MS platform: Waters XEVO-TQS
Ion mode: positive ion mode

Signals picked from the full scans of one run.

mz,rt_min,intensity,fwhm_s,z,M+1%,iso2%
239.277,1.17,4.7e6,10,-,-,-
161.090,1.17,4.5e6,49,-,-,-
110.627,1.17,4.5e6,27,-,-,-
86.868,1.17,4.5e6,29,-,-,-
223.781,1.17,4.4e6,33,-,-,-
101.597,1.17,4.2e6,18,-,-,-
148.987,1.17,4.0e6,14,-,-,-
73.995,1.17,3.8e6,18,-,-,-
130.992,1.21,1.3e7,57,-,-,-
131.184,1.21,1.2e7,67,-,-,-
131.376,1.21,9.2e6,53,-,-,-
101.982,1.21,6.4e6,57,-,-,-
142.967,1.21,5.5e6,22,-,-,-
238.893,1.21,5.5e6,12,-,-,-
224.293,1.21,5.4e6,43,-,-,-
398.711,1.21,3.8e6,12,-,-,-
143.095,1.21,3.3e6,18,-,-,-
102.302,1.24,6.6e6,57,-,-,-
110.819,1.24,6.2e6,51,-,-,-
101.917,1.24,6.0e6,55,-,-,-
110.883,1.24,5.9e6,49,-,-,-
224.165,1.24,4.7e6,35,-,-,-
161.282,1.24,4.6e6,33,-,-,-
224.357,1.24,4.5e6,18,-,-,-
142.903,1.24,4.4e6,16,-,-,-
83.986,1.24,4.1e6,35,-,-,-
110.755,1.27,5.6e6,47,-,-,-
223.973,1.27,5.5e6,35,-,-,-
224.229,1.27,5.2e6,33,-,-,-
280.578,1.27,4.8e6,212,-,-,-
223.909,1.27,4.5e6,43,-,-,-
399.159,1.27,4.5e6,27,-,-,-
83.730,1.27,4.3e6,12,-,-,-
223.845,1.27,4.2e6,18,-,-,-
170.951,1.27,4.0e6,27,-,-,-
194.133,1.27,4.0e6,22,-,-,-
398.967,1.27,3.9e6,14,-,-,-
399.095,1.27,3.9e6,29,-,-,-
398.775,1.27,3.7e6,14,-,-,-
142.775,1.27,3.5e6,12,-,-,-
187.921,1.31,2.6e7,12,-,-,-
187.985,1.31,2.4e7,12,-,-,-
187.665,1.31,2.4e7,12,-,-,-
187.857,1.31,2.2e7,14,-,-,-
188.177,1.31,2.1e7,14,-,-,-
188.049,1.31,2.1e7,14,-,-,-
188.113,1.31,2.1e7,14,-,-,-
188.241,1.31,2.0e7,12,-,-,-
188.305,1.31,1.9e7,14,-,-,-
187.601,1.31,1.5e7,14,-,-,-
188.369,1.31,1.4e7,14,-,-,-
187.537,1.31,1.2e7,14,-,-,-
205.147,1.31,1.1e7,12,-,-,-
205.211,1.31,9.4e6,16,-,-,-
204.827,1.31,8.9e6,12,-,-,-
205.339,1.31,7.6e6,14,-,-,-
102.110,1.31,6.5e6,57,-,-,-
111.011,1.31,6.0e6,57,-,-,-
188.562,1.31,5.1e6,8,-,-,-
143.928,1.31,4.6e6,10,-,-,-
204.570,1.31,4.4e6,10,-,-,-
189.330,1.31,4.2e6,8,-,-,-
99.612,1.31,4.2e6,16,-,-,-
223.717,1.31,4.1e6,24,-,-,-
398.839,1.31,3.9e6,12,-,-,-
225.254,1.31,3.4e6,18,-,-,-
187.729,1.34,2.4e7,12,-,-,-
187.793,1.34,2.0e7,14,-,-,-
204.955,1.34,1.2e7,10,-,-,-
188.433,1.34,1.1e7,12,-,-,-
188.497,1.34,1.1e7,8,-,-,-
205.083,1.34,1.1e7,14,-,-,-
205.019,1.34,1.1e7,14,-,-,-
205.275,1.34,1.0e7,14,-,-,-
204.891,1.34,9.6e6,16,-,-,-
204.762,1.34,8.9e6,16,-,-,-
205.403,1.34,7.4e6,14,-,-,-
226.662,1.34,6.3e6,18,-,-,-
110.947,1.34,5.3e6,67,-,-,-
224.101,1.34,5.3e6,33,-,-,-
188.882,1.34,4.9e6,8,-,-,-
104.095,1.34,4.4e6,10,-,-,-
188.818,1.34,4.3e6,10,-,-,-
284.676,1.34,2.9e6,16,-,-,-
224.037,1.38,5.3e6,33,-,-,-
110.691,1.38,4.9e6,45,-,-,-
126.061,1.38,4.6e6,22,-,-,-
125.933,1.38,4.0e6,22,-,-,-
227.559,1.38,3.7e6,8,-,-,-
250.162,1.41,8.4e7,10,-,-,-
250.034,1.41,8.1e7,8,-,-,-
250.098,1.41,7.6e7,10,-,-,-
250.227,1.41,7.3e7,10,-,-,-
249.906,1.41,7.2e7,10,-,-,-
249.970,1.41,7.1e7,8,-,-,-
250.291,1.41,6.6e7,10,-,-,-
249.842,1.41,6.4e7,6,-,-,-
249.714,1.41,6.3e7,6,-,-,-
249.778,1.41,5.9e7,6,-,-,-
250.355,1.41,5.9e7,8,-,-,-
